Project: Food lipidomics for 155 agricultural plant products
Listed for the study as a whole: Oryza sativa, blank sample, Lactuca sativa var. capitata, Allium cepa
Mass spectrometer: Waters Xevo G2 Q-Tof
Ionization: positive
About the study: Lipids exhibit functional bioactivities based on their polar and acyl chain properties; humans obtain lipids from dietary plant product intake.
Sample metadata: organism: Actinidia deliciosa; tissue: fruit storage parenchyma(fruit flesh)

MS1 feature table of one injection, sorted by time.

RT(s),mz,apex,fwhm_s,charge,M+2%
32,148.062,4.3e2,2,-,-
32,437.974,4.2e2,2,-,-
33,175.025,6.7e2,5,-,-
33,188.955,6.7e2,2,-,-
33,149.929,4.3e2,3,-,-
33,393.985,3.9e2,2,-,-
33,615.354,2.7e2,2,-,-
33,228.189,2.6e2,3,-,-
33,287.978,4.6e2,2,-,-
34,204.137,5.4e2,2,-,-
34,230.987,4.4e2,1,-,-
34,216.018,2.3e2,1,-,-
34,129.019,8.5e2,8,-,-
34,111.093,3.0e2,2,-,-
34,199.169,2.6e2,3,-,-
34,188.959,6.0e2,4,-,-
34,683.920,3.2e2,2,-,-
34,305.965,3.2e2,2,-,-
35,249.205,8.5e2,3,-,-
35,149.932,8.1e2,4,-,-
36,147.932,7.1e2,4,-,-
36,190.960,5.7e2,7,-,-
36,437.984,3.4e2,2,-,-
36,149.023,2.9e2,3,-,-
36,492.899,2.6e2,5,-,-
36,193.035,7.3e2,13,-,-
36,169.128,2.5e2,2,-,-
36,287.982,3.6e2,3,-,-
36,199.046,3.2e2,2,-,-
37,171.149,9.3e2,8,-,-
37,268.190,5.2e2,2,-,-
37,305.974,2.3e2,3,-,-
37,242.983,2.5e2,3,-,-
37,267.183,1.0e3,3,-,-
37,149.929,6.3e2,2,-,-
38,182.985,7.6e2,3,-,-
38,438.981,6.6e2,5,-,-
38,175.022,4.7e2,1,-,-
39,225.192,5.8e2,3,-,-
39,683.917,3.8e2,5,-,-
39,207.159,2.5e2,2,-,-
39,305.971,3.4e2,2,-,-
39,393.988,2.4e2,2,-,-
40,197.000,6.9e2,3,-,-
40,144.985,3.0e2,4,-,-
40,267.186,7.3e2,6,-,-
40,148.059,4.2e2,1,-,-
40,149.026,2.8e2,4,-,-
40,118.084,4.5e2,2,-,-
40,219.173,2.3e2,2,-,-
40,188.957,4.8e2,3,-,-
40,437.973,2.4e2,2,-,-
41,268.197,4.0e2,2,-,-
41,270.196,2.6e2,2,-,-
41,149.936,3.0e2,2,-,-
42,169.131,2.6e2,4,-,-
42,393.981,7.9e2,2,-,-
42,438.975,3.2e2,2,-,-
42,930.858,2.8e2,2,-,-
42,182.986,5.8e2,3,-,-
43,216.025,2.7e2,3,-,-
43,149.930,7.5e2,1,-,-
43,288.289,5.8e2,4,-,-
43,170.130,4.3e2,3,-,-
43,269.206,3.6e2,2,-,-
44,111.093,3.2e2,1,-,-
44,244.263,2.4e2,4,-,-
44,129.022,3.5e2,2,-,-
44,288.280,4.4e2,2,-,-
44,287.979,3.1e2,3,-,-
45,169.131,2.4e2,2,-,-
45,288.296,4.7e2,3,-,-
45,242.980,3.9e2,2,-,-
45,147.927,7.4e2,3,-,-
46,170.128,4.6e2,5,-,-
46,438.987,4.0e2,2,-,-
46,149.022,2.4e2,5,-,-
46,437.972,2.4e2,5,-,-
46,197.001,9.0e2,9,-,-
46,438.977,5.5e2,3,-,-
46,267.187,4.5e2,1,-,-
47,213.187,2.3e2,2,-,-
48,684.937,2.9e2,2,-,-
48,268.190,2.4e2,4,-,-
49,492.895,4.1e2,4,-,-
49,118.085,2.9e2,2,-,-
49,288.287,9.3e2,5,-,-
49,393.987,3.5e2,4,-,-
49,193.034,6.6e2,2,-,-
49,147.029,4.8e2,3,-,-
50,199.166,3.9e2,2,-,-
50,129.103,2.5e2,2,-,-
50,175.025,3.8e2,2,-,-
50,155.978,3.2e2,2,-,-
50,289.287,4.9e2,2,-,-
50,244.262,3.9e2,3,-,-
51,287.980,4.4e2,2,-,-
51,144.982,3.5e2,12,-,-
51,111.092,2.6e2,4,-,-
51,171.147,6.5e2,6,-,-
